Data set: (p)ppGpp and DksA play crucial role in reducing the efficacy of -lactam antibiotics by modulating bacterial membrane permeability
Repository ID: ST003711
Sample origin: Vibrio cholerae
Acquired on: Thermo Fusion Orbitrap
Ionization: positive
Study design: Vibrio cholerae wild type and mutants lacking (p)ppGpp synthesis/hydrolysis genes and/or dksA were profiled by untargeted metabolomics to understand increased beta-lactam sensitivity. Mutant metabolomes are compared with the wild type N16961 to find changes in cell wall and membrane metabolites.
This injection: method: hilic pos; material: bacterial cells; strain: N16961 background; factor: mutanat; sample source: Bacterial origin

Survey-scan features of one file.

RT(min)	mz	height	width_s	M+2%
3.68	322.055	8.6e3	19	-
3.68	754.634	6.6e3	18	-
3.68	216.159	6.5e3	19	-
3.68	736.663	5.1e3	18	-
3.68	839.289	5.1e3	12	-
3.68	976.128	4.6e3	50	-
3.68	124.087	4.4e3	14	-
3.71	458.093	3.2e4	9	-
3.71	420.138	2.1e4	9	-
3.71	754.926	2.0e4	12	-
3.71	242.139	1.3e4	28	-
3.71	758.920	9.7e3	14	-
3.71	298.115	8.6e3	21	-
3.71	227.175	6.4e3	39	-
3.74	361.140	9.6e3	14	-
3.74	396.332	6.4e3	18	-
3.77	528.411	6.8e3	85	-
3.77	300.202	5.7e3	78	-
3.79	258.170	5.1e4	12	-
3.79	360.995	4.6e4	12	-
3.79	345.021	1.2e4	11	-
3.79	248.018	1.0e4	20	-
3.79	229.967	6.6e3	16	-
3.79	508.860	6.5e3	11	-
3.79	418.953	6.3e3	7	-
3.79	362.993	5.8e3	11	-
3.79	248.097	5.8e3	18	-
3.79	236.157	5.6e3	11	-
3.79	181.047	5.0e3	18	-
3.79	351.330	4.6e3	30	-
3.79	489.738	4.5e3	12	-
3.79	543.702	4.4e3	14	-
3.79	207.159	4.3e3	57	-
3.79	247.971	4.3e3	14	-
3.82	153.041	5.6e4	12	-
3.82	153.054	2.7e4	20	-
3.82	413.808	1.9e4	18	-
3.82	211.995	1.4e4	20	-
3.82	307.065	1.4e4	11	-
3.82	191.010	1.4e4	20	-
3.82	395.836	1.1e4	20	-
3.82	210.062	9.9e3	20	-
3.82	287.111	9.8e3	18	-
3.82	339.875	8.1e3	18	-
3.82	434.927	8.0e3	11	-
3.82	337.878	7.6e3	18	-
3.82	156.052	7.2e3	21	-
3.82	399.831	6.1e3	14	-
3.82	257.943	6.0e3	18	-
3.82	488.927	5.8e3	12	-
3.82	474.089	5.6e3	7	-
3.82	487.740	5.3e3	14	-
3.82	436.132	5.1e3	12	-
3.85	303.106	3.1e4	18	-
3.85	155.068	1.4e4	21	-
3.85	325.088	1.2e4	14	-
3.85	182.079	9.8e3	20	-
3.85	758.222	9.7e3	96	-
3.85	563.670	9.2e3	18	-
3.85	561.673	9.0e3	20	-
3.85	184.047	8.9e3	18	-
3.85	219.003	6.1e3	16	-
3.85	306.264	5.4e3	35	-
3.85	637.603	5.2e3	12	-
3.88	341.062	4.3e4	16	-
3.88	227.968	4.3e4	20	-
3.88	183.063	2.6e4	20	-
3.88	210.110	1.9e4	18	-
3.88	397.834	1.2e4	20	-
3.88	415.805	9.7e3	16	-
3.88	154.084	9.4e3	20	-
3.88	167.068	8.5e3	14	-
3.88	381.217	8.5e3	66	-
3.88	545.699	8.0e3	18	-
3.88	547.696	6.8e3	16	-
3.88	197.115	6.2e3	18	-
3.88	565.667	5.2e3	12	-
3.88	438.829	4.5e3	11	-
3.88	760.220	4.4e3	18	-
3.91	367.238	2.5e4	181	-
3.91	268.104	2.5e4	27	-
3.91	411.810	1.4e4	20	-
3.91	446.261	1.2e4	11	-
3.91	271.806	9.2e3	121	-
3.91	413.217	7.8e3	73	-
3.91	635.606	5.2e3	14	-
3.91	490.925	4.9e3	14	-
3.91	274.246	4.8e3	14	-
3.91	306.117	4.4e3	11	-
3.91	140.057	4.3e3	14	-
3.94	350.327	2.0e4	280	-
3.94	168.052	1.9e4	21	-
3.94	564.338	1.0e4	82	-
3.94	559.675	5.2e3	11	-
3.94	469.769	5.1e3	12	-
3.94	218.154	4.7e3	66	-
3.94	717.526	4.6e3	25	-
3.97	306.060	2.1e4	23	-
3.97	162.076	1.6e4	12	-
3.97	510.327	5.0e3	23	-
3.97	205.086	4.6e3	74	-
4.00	305.269	1.9e4	284	-
4.00	269.099	8.5e3	71	-
4.00	899.434	6.5e3	48	-
4.00	134.063	5.0e3	44	-
4.00	322.180	5.0e3	44	-
4.00	550.629	4.6e3	14	-
4.00	524.307	4.4e3	46	-
4.03	83.061	1.5e4	147	-
4.03	282.222	1.2e4	197	-
4.03	101.060	1.0e4	289	-
4.03	334.303	8.3e3	241	-
4.03	927.316	7.7e3	43	-
4.03	931.311	6.3e3	44	-
4.03	293.196	4.7e3	18	-
4.03	873.478	4.1e3	14	-
4.06	260.761	4.9e4	140	-
4.06	234.178	2.8e4	342	-
4.06	308.243	2.8e4	347	-
4.06	246.784	2.3e4	131	-
4.06	490.265	1.6e4	154	-
4.06	170.854	9.4e3	64	-
4.06	910.381	7.3e3	50	-
4.06	273.803	6.9e3	94	-
4.06	846.557	5.6e3	46	-
4.06	911.342	5.4e3	51	-
4.06	267.172	4.9e3	9	-
4.06	235.190	4.8e3	25	-
4.06	515.570	4.6e3	18	-
4.06	262.180	4.2e3	39	-
4.09	213.847	1.6e4	66	-
4.09	280.097	9.0e3	73	-
4.09	215.125	8.0e3	137	-
4.09	219.134	6.4e3	11	-
4.09	907.423	5.4e3	16	-
4.09	169.037	5.3e3	73	-
4.09	372.658	5.1e3	44	-
4.09	990.105	5.0e3	19	-
4.09	819.363	4.9e3	66	-
4.09	268.831	4.8e3	25	-
4.09	284.805	4.3e3	30	-
4.09	451.173	4.1e3	12	-
4.12	138.066	4.5e4	115	-
4.12	680.480	3.1e4	175	-
4.12	887.455	1.2e4	46	-
4.12	174.128	1.1e4	172	-
4.12	439.640	9.1e3	64	-
4.12	905.426	7.9e3	59	-
4.12	436.254	7.2e3	151	-
4.12	283.225	7.2e3	103	-
4.12	368.242	7.2e3	179	-
4.12	394.347	6.8e3	44	-
4.12	827.625	6.0e3	35	-
4.12	587.505	5.7e3	51	-
4.12	223.083	5.4e3	16	-
4.12	291.775	5.3e3	67	-
4.12	238.993	4.4e3	23	-
4.12	113.060	4.4e3	18	-
4.12	902.392	4.3e3	9	-
4.12	647.460	4.1e3	14	-
4.12	306.272	4.1e3	28	-
4.15	446.239	1.6e4	167	-
4.15	121.040	1.1e4	11	-
4.15	908.384	1.1e4	43	-
4.15	423.666	8.0e3	55	-
4.15	480.281	7.9e3	138	-
4.15	883.460	7.9e3	51	-
4.15	435.645	6.9e3	83	-
4.15	848.554	6.8e3	55	-
4.15	222.796	5.2e3	57	-
4.15	894.407	4.8e3	27	-
4.15	226.180	4.7e3	37	-
4.18	412.621	2.7e4	60	-
4.18	287.780	1.8e4	124	-
4.18	227.043	1.8e4	11	-
4.18	347.736	1.3e4	51	-
4.18	437.642	1.1e4	62	-
4.18	818.359	1.0e4	103	-
4.18	252.181	7.9e3	145	-
4.18	189.087	7.6e3	12	-
4.18	323.299	6.7e3	103	-
4.18	886.494	6.2e3	46	-
4.18	438.379	6.2e3	69	-
4.18	869.483	5.9e3	43	-
4.18	300.202	5.2e3	23	-
4.18	112.076	4.6e3	25	-
4.18	131.082	4.1e3	37	-
4.21	843.599	1.3e4	53	-
4.21	845.596	1.3e4	51	-
4.21	380.673	1.1e4	64	-
4.21	826.664	7.8e3	55	-
4.21	922.361	7.5e3	55	-
4.21	924.358	6.7e3	83	-
4.21	950.243	6.6e3	30	-
4.21	256.264	6.6e3	227	-
4.21	309.247	6.1e3	90	-
4.21	479.627	6.1e3	28	-
4.21	405.694	5.9e3	34	-
4.21	362.974	5.9e3	46	-
4.21	913.340	5.1e3	48	-
